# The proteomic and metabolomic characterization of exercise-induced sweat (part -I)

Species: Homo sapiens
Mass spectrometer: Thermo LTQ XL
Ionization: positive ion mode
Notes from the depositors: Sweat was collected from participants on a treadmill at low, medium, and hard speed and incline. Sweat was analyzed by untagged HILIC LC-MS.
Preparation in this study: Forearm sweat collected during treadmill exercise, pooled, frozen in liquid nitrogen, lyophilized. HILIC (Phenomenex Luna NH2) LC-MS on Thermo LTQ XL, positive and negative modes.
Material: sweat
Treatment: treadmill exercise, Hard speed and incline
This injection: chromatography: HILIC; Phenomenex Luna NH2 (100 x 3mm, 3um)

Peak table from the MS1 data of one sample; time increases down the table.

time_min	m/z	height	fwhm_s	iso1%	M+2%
0.07	72.080	1.2e5	1	-	-
0.07	75.100	1.1e5	1	-	-
0.08	73.076	1.0e5	1	-	-
0.09	124.087	1.1e5	1	-	-
0.12	73.076	1.1e5	1	-	-
0.17	87.091	1.3e5	1	-	-
0.18	86.096	1.1e5	1	-	-
0.19	90.055	8.2e4	1	-	-
0.23	86.096	1.1e5	1	-	-
0.23	124.086	9.7e4	1	-	-
0.25	83.060	1.2e5	3	-	-
0.32	186.852	1.1e5	1	-	-
0.32	73.076	1.1e5	2	-	-
0.33	186.885	1.1e5	1	-	-
0.35	74.060	1.3e5	6	-	-
0.36	195.123	9.6e4	1	-	-
0.37	90.055	1.3e5	5	-	-
0.38	186.885	1.2e5	1	-	-
0.38	87.091	1.2e5	5	-	-
0.38	217.105	1.0e5	3	-	-
0.39	124.087	1.2e5	6	-	-
0.41	72.081	8.9e4	1	-	-
0.42	195.123	1.0e5	2	-	-
0.48	124.087	1.3e5	5	-	-
0.48	86.096	1.2e5	4	-	-
0.52	87.091	1.1e5	1	-	-
0.60	309.225	1.3e5	2	-	-
0.61	83.060	9.4e4	2	-	-
0.70	87.091	9.3e4	2	-	-
0.71	319.259	1.2e5	1	-	-
0.72	86.096	8.5e4	1	-	-
0.76	144.982	1.1e5	2	-	-
0.79	87.092	7.6e4	1	-	-
0.79	124.087	1.1e5	5	-	-
0.88	319.259	1.3e5	1	-	-
0.90	106.045	9.0e4	2	-	-
0.91	83.021	9.3e4	2	-	-
0.94	256.175	1.3e5	1	-	-
0.96	87.092	1.0e5	2	-	-
0.98	146.154	1.1e5	3	-	-
0.98	90.055	1.2e5	4	-	-
1.03	83.060	8.7e4	1	-	-
1.03	90.055	8.8e4	1	-	-
1.04	73.076	1.1e5	2	-	-
1.04	124.086	1.1e5	4	-	-
1.05	87.092	1.2e5	3	-	-
1.13	217.105	1.1e5	1	-	-
1.14	87.091	1.3e5	1	-	-
1.15	212.149	1.2e5	4	-	-
1.16	261.129	1.0e5	1	-	-
1.18	72.081	8.2e4	2	-	-
1.25	73.076	8.0e4	2	-	-
1.29	74.060	1.1e5	3	-	-
1.31	287.045	1.1e5	2	-	-
1.34	181.038	1.2e5	6	-	-
1.35	186.862	1.3e5	1	-	-
1.38	74.060	1.1e5	3	-	-
1.43	195.123	1.1e5	4	-	-
1.44	71.037	1.0e5	1	-	-
1.44	79.989	1.0e5	1	-	-
1.47	74.060	1.3e5	6	-	-
1.49	71.037	1.0e5	3	-	-
1.62	86.096	1.0e5	2	-	-
1.62	124.087	9.9e4	4	-	-
1.66	124.087	1.1e5	2	-	-
1.72	86.096	1.0e5	1	-	-
1.75	124.087	1.2e5	4	-	-
1.78	261.131	1.3e5	3	-	-
1.81	86.096	1.2e5	3	-	-
1.87	124.087	1.2e5	8	-	-
1.91	186.855	1.2e5	1	-	-
1.93	186.861	1.3e5	1	-	-
1.94	73.076	9.6e4	1	-	-
1.95	90.055	8.4e4	2	-	-
2.03	186.869	1.3e5	3	-	-
2.06	186.861	1.3e5	2	-	-
2.07	72.081	1.2e5	4	-	-
2.07	86.096	9.8e4	1	-	-
2.07	87.091	8.5e4	3	-	-
2.09	90.055	1.1e5	2	-	-
2.12	186.887	1.2e5	1	-	-
2.14	83.060	1.1e5	1	-	-
2.17	217.105	1.2e5	1	-	-
2.20	124.087	1.3e5	3	-	-
2.20	90.055	1.0e5	4	-	-
2.21	261.130	9.2e4	2	-	-
2.24	74.060	1.3e5	6	-	-
2.24	72.081	1.0e5	1	-	-
2.24	90.091	1.0e5	4	-	-
2.27	124.086	1.2e5	3	-	-
2.27	143.049	1.0e5	2	-	-
2.30	90.055	1.2e5	6	-	-
2.33	86.096	1.1e5	3	-	-
2.34	124.087	9.5e4	1	-	-
2.36	73.076	1.1e5	1	-	-
2.40	86.096	1.1e5	1	-	-
2.41	61.039	1.1e5	2	-	-
2.42	70.065	1.0e5	1	-	-
2.44	124.086	1.1e5	1	-	-
2.45	87.091	1.2e5	6	-	-
2.45	141.066	1.1e5	3	-	-
2.53	124.087	1.3e5	7	-	-
2.53	87.091	1.1e5	2	-	-
2.55	186.884	1.3e5	1	-	-
2.55	104.107	1.1e5	3	-	-
2.57	90.055	9.4e4	1	-	-
2.59	87.092	1.3e5	8	-	-
2.59	70.065	1.1e5	7	-	-
2.61	73.076	8.0e4	2	-	-
2.62	186.875	1.3e5	2	-	-
2.66	74.060	1.2e5	10	-	-
2.66	116.090	1.1e5	3	-	-
2.66	90.055	1.0e5	1	-	-
2.69	124.086	9.9e4	2	-	-
2.72	61.039	1.1e5	3	-	-
2.73	74.060	1.2e5	7	-	-
2.73	195.123	1.2e5	6	-	-
2.75	61.039	9.9e4	2	-	-
2.77	90.055	1.1e5	2	-	-
2.79	87.091	9.1e4	2	-	-
2.83	61.039	7.8e4	1	-	-
2.85	90.055	9.2e4	1	-	-
2.85	74.060	1.1e5	6	-	-
2.85	195.122	1.0e5	2	-	-
2.89	90.055	1.1e5	1	-	-
2.91	353.121	1.0e5	1	-	-
2.96	353.122	1.2e5	1	-	-
2.98	74.060	1.3e5	4	-	-
3.01	195.122	1.3e5	4	-	-
3.06	74.060	1.1e5	4	-	-
3.09	229.154	1.1e5	3	-	-
3.10	72.081	9.6e4	1	-	-
3.12	90.055	1.1e5	3	-	-
3.12	195.122	1.1e5	2	-	-
3.14	124.086	9.9e4	4	-	-
3.14	87.091	9.6e4	1	-	-
3.21	73.076	1.3e5	1	-	-
3.21	409.153	1.3e5	3	-	-
3.23	115.086	1.3e5	4	-	-
3.24	61.039	1.1e5	5	-	-
3.25	62.060	1.1e5	1	-	-
3.26	409.150	1.3e5	1	-	-
3.28	124.087	1.1e5	1	-	-
3.31	87.091	1.0e5	4	-	-
3.31	166.086	1.2e5	2	-	-
3.31	90.055	1.1e5	3	-	-
3.32	124.086	9.8e4	2	-	-
3.35	92.110	9.7e4	3	-	-
3.37	90.055	9.4e4	1	-	-
3.41	115.086	1.2e5	3	-	-
3.42	92.110	1.0e5	2	-	-
3.42	166.086	1.2e5	2	-	-
3.43	84.911	1.3e5	9	-	-
3.44	87.091	1.2e5	2	-	-
3.46	166.086	1.3e5	2	-	-
3.47	74.060	1.1e5	1	-	-
3.47	122.080	8.8e4	1	-	-
3.49	125.938	1.0e5	1	-	-
3.49	124.087	1.0e5	2	-	-
3.51	409.149	1.1e5	2	-	-
3.51	72.080	1.1e5	1	-	-
3.53	87.092	1.1e5	5	-	-
3.53	90.055	1.0e5	1	-	-
3.54	125.937	1.2e5	3	-	-
3.54	204.125	9.2e4	1	-	-
3.56	195.123	1.0e5	2	-	-
3.68	186.855	9.5e4	1	-	-
3.83	74.060	1.2e5	2	-	-
3.85	70.065	9.8e4	2	-	-
3.87	86.096	8.6e4	3	-	-
3.93	86.096	1.2e5	2	-	-
3.97	72.081	9.9e4	2	-	-
4.02	72.081	1.2e5	1	-	-
4.05	72.081	1.2e5	2	-	-
4.06	90.055	1.2e5	3	-	-
4.10	186.893	1.2e5	1	-	-
4.13	277.105	1.2e5	2	-	-
4.13	90.055	1.2e5	2	-	-
4.16	86.096	1.2e5	6	-	-
4.16	156.072	9.6e4	2	-	-
4.25	90.055	1.1e5	1	-	-
4.33	105.042	1.2e5	1	-	-
4.40	183.085	1.0e5	3	-	-
4.40	277.105	1.2e5	2	-	-
4.41	86.096	1.3e5	4	-	-
4.41	74.060	1.2e5	6	-	-
4.42	90.055	1.1e5	5	-	-
4.44	122.924	1.3e5	2	-	-
4.45	61.039	9.4e4	2	-	-
4.48	74.060	1.2e5	4	-	-
4.48	90.055	1.2e5	3	-	-
4.49	236.072	1.3e5	2	-	-
4.63	242.925	1.2e5	1	-	-
4.77	74.060	8.8e4	1	-	-
4.77	64.026	1.2e5	3	-	-
4.80	64.006	1.2e5	1	-	-
4.80	122.084	1.1e5	2	-	-
4.87	74.060	1.2e5	4	-	-
4.87	199.990	1.1e5	1	-	-
4.91	90.091	1.0e5	4	-	-
4.96	124.100	1.2e5	2	-	-
4.97	136.981	1.1e5	2	-	-
4.99	74.060	1.2e5	8	-	-
5.04	124.100	1.0e5	2	-	-
5.10	124.100	1.2e5	4	-	-
5.11	86.096	1.2e5	3	-	-
5.12	195.123	1.0e5	1	-	-
5.19	186.854	1.1e5	1	-	-
5.21	90.091	1.0e5	4	-	-
5.25	124.100	9.1e4	1	-	-
5.26	195.122	1.2e5	1	-	-
5.27	186.863	1.3e5	3	-	-
5.34	125.075	1.2e5	3	-	-
5.38	90.091	1.2e5	1	-	-
5.41	124.087	1.2e5	5	-	-
5.45	122.084	1.0e5	2	-	-
5.48	72.081	1.1e5	2	-	-
5.49	195.122	1.1e5	4	-	-
5.51	86.096	1.2e5	2	-	-
5.53	186.862	1.3e5	2	-	-
5.56	186.879	1.2e5	3	-	-
5.57	90.091	1.3e5	5	-	-
5.59	86.096	1.0e5	2	-	-
5.60	120.065	1.3e5	1	-	-
5.62	90.091	1.1e5	2	-	-
5.67	86.096	1.1e5	2	-	-
5.67	124.087	9.0e4	1	-	-
5.68	90.091	1.3e5	3	-	-
5.69	75.099	9.4e4	2	-	-
5.69	81.988	1.1e5	4	-	-
5.70	86.096	1.3e5	2	-	-
5.72	72.080	1.2e5	1	-	-
5.72	90.091	1.3e5	1	-	-
5.75	83.060	1.0e5	1	-	-
5.79	72.080	1.1e5	4	-	-
5.81	75.100	1.0e5	5	-	-
5.83	124.087	1.1e5	1	-	-
5.85	72.081	1.0e5	1	-	-
5.88	124.087	1.1e5	2	-	-
5.94	73.076	8.3e4	1	-	-
5.94	84.080	9.9e4	2	-	-
6.04	73.076	1.0e5	3	-	-
6.08	83.060	8.6e4	2	-	-
6.16	75.100	1.3e5	6	-	-
6.17	60.080	8.5e4	1	-	-
6.17	73.076	8.3e4	2	-	-
6.28	124.087	8.9e4	1	-	-
6.30	139.119	1.3e5	2	-	-
6.39	73.076	1.2e5	1	-	-
6.42	72.081	1.3e5	2	-	-
6.44	153.071	1.3e5	1	-	-
6.46	217.104	9.7e4	1	-	-
6.48	124.087	1.3e5	2	-	-
6.49	115.086	1.2e5	1	-	-
6.53	75.100	1.3e5	2	-	-
6.55	115.086	1.2e5	2	-	-
6.57	76.039	1.1e5	1	-	-
6.57	110.071	1.2e5	1	-	-
6.61	73.076	1.3e5	3	-	-
6.63	124.087	1.2e5	2	-	-
6.74	83.060	1.2e5	1	-	-
6.79	73.076	9.7e4	3	-	-
6.83	124.086	1.3e5	5	-	-
6.83	115.086	1.2e5	1	-	-
6.93	115.086	1.2e5	2	-	-
6.95	124.086	1.3e5	4	-	-
6.98	260.069	1.1e5	2	-	-
7.09	83.060	1.1e5	2	-	-
7.24	139.118	1.3e5	2	-	-
7.26	124.087	1.2e5	3	-	-
7.30	86.096	1.3e5	1	-	-
7.32	217.104	1.2e5	2	-	-
7.44	124.087	1.1e5	1	-	-
7.52	147.113	1.2e5	2	-	-
7.58	73.076	1.1e5	2	-	-
7.59	155.127	1.3e5	1	-	-
7.64	70.065	1.2e5	2	-	-
7.90	73.076	1.2e5	2	-	-
7.98	73.076	1.3e5	1	-	-
8.05	73.076	1.1e5	1	-	-
8.22	73.076	1.2e5	1	-	-
8.30	110.009	1.1e5	1	-	-
8.32	153.032	1.3e5	2	-	-
8.37	72.080	1.0e5	2	-	-
8.38	73.076	9.0e4	1	-	-
8.41	73.076	1.2e5	2	-	-
8.63	73.076	1.3e5	2	-	-
8.64	124.086	1.1e5	1	-	-
8.66	151.034	9.8e4	2	-	-
8.90	73.076	1.3e5	6	-	-
8.95	72.081	1.2e5	1	-	-
9.22	75.100	1.3e5	2	-	-
9.24	115.086	1.3e5	2	-	-
9.33	90.091	1.2e5	1	-	-
9.33	139.118	1.1e5	2	-	-
9.40	90.091	1.2e5	2	-	-
9.42	115.086	1.3e5	1	-	-
9.46	166.086	1.3e5	4	-	-
9.53	73.076	1.2e5	3	-	-
9.66	102.128	1.3e5	2	-	-
9.72	76.039	1.2e5	1	-	-
9.76	83.060	1.3e5	2	-	-
9.84	83.060	1.1e5	1	-	-
10.05	72.081	1.3e5	1	-	-
10.25	72.080	1.3e5	1	-	-
10.47	73.076	1.3e5	1	-	-
11.62	125.986	1.3e5	2	-	-
12.24	75.100	1.3e5	1	-	-
12.54	75.100	1.3e5	2	-	-
12.71	124.086	1.3e5	1	-	-
12.75	90.091	1.2e5	2	-	-
12.78	73.076	1.3e5	2	-	-
12.82	70.065	1.2e5	1	-	-
12.94	72.080	1.3e5	2	-	-
12.98	72.081	1.3e5	2	-	-
13.01	79.989	1.3e5	5	-	-
13.09	70.065	1.3e5	3	-	-
13.09	72.081	1.1e5	2	-	-
13.15	70.065	1.3e5	1	-	-
13.16	87.091	1.3e5	2	-	-
13.24	90.091	1.1e5	2	-	-
13.24	87.091	1.3e5	2	-	-
13.25	70.065	1.3e5	2	-	-
13.30	72.080	1.1e5	3	-	-
13.31	70.065	1.1e5	2	-	-
13.41	186.854	1.3e5	1	-	-
13.46	105.042	1.2e5	2	-	-
13.52	105.042	1.3e5	1	-	-
13.57	70.065	9.8e4	1	-	-
13.67	86.096	1.2e5	6	-	-
13.68	70.065	1.2e5	3	-	-
13.82	87.092	1.3e5	4	-	-
13.88	70.065	1.0e5	3	-	-
13.91	87.091	1.3e5	3	-	-
13.97	73.076	1.1e5	1	-	-
13.97	83.060	1.1e5	2	-	-
14.11	70.065	1.2e5	2	-	-
14.12	73.076	9.8e4	1	-	-
14.13	75.100	1.2e5	3	-	-
14.14	83.060	1.3e5	1	-	-
14.15	73.076	1.3e5	1	-	-
14.15	72.081	7.7e4	2	-	-
14.17	83.060	1.0e5	1	-	-
14.20	72.081	1.2e5	2	-	-
14.24	83.060	1.0e5	3	-	-
14.26	217.103	8.6e4	1	-	-
14.28	73.076	1.1e5	1	-	-
14.37	90.091	9.3e4	1	-	-
14.38	75.100	1.2e5	4	-	-
14.40	217.105	1.3e5	2	-	-
14.42	75.100	8.9e4	1	-	-
14.44	73.076	9.9e4	3	-	-
14.48	217.104	9.7e4	1	-	-
14.49	73.076	1.1e5	3	-	-
14.50	83.060	1.3e5	1	-	-
14.52	75.100	1.2e5	4	-	-
14.68	70.065	1.1e5	1	-	-
14.72	75.099	9.5e4	2	-	-
14.73	73.076	1.2e5	1	-	-
14.85	217.104	1.2e5	2	-	-
14.85	75.099	1.1e5	2	-	-
14.91	73.076	8.1e4	3	-	-
14.92	186.870	1.3e5	1	-	-
14.95	83.060	1.3e5	2	-	-
14.97	195.123	1.3e5	2	-	-
15.11	83.060	8.3e4	1	-	-
15.12	186.872	1.3e5	1	-	-
15.12	72.081	8.2e4	2	-	-
15.25	86.096	1.3e5	7	-	-
15.25	72.081	9.0e4	1	-	-
15.27	195.123	1.2e5	2	-	-
15.27	75.099	8.2e4	2	-	-
15.31	73.076	1.1e5	2	-	-
15.34	83.060	1.1e5	2	-	-
15.37	70.065	1.0e5	4	-	-
15.41	83.060	1.3e5	3	-	-
15.42	195.123	1.3e5	2	-	-
15.45	83.060	1.3e5	2	-	-
15.51	195.123	1.1e5	4	-	-
15.53	217.105	1.1e5	1	-	-
15.57	83.060	1.3e5	3	-	-
15.69	217.105	1.3e5	2	-	-
15.77	186.853	1.3e5	1	-	-
15.82	83.060	1.3e5	10	-	-
15.83	217.104	1.1e5	3	-	-
15.84	73.076	1.1e5	2	-	-
16.01	217.104	1.0e5	1	-	-
16.03	195.123	1.3e5	2	-	-
16.03	83.060	1.0e5	2	-	-
16.11	83.060	1.2e5	3	-	-
16.12	186.874	1.2e5	2	-	-
16.18	124.087	1.2e5	1	-	-
16.18	217.104	1.0e5	3	-	-
16.22	73.076	9.8e4	3	-	-
16.25	124.087	1.1e5	3	-	-
16.26	86.096	1.3e5	11	-	-
16.30	124.087	1.0e5	2	-	-
16.40	124.087	1.2e5	5	-	-
16.42	75.100	8.4e4	1	-	-
16.45	217.105	1.3e5	1	-	-
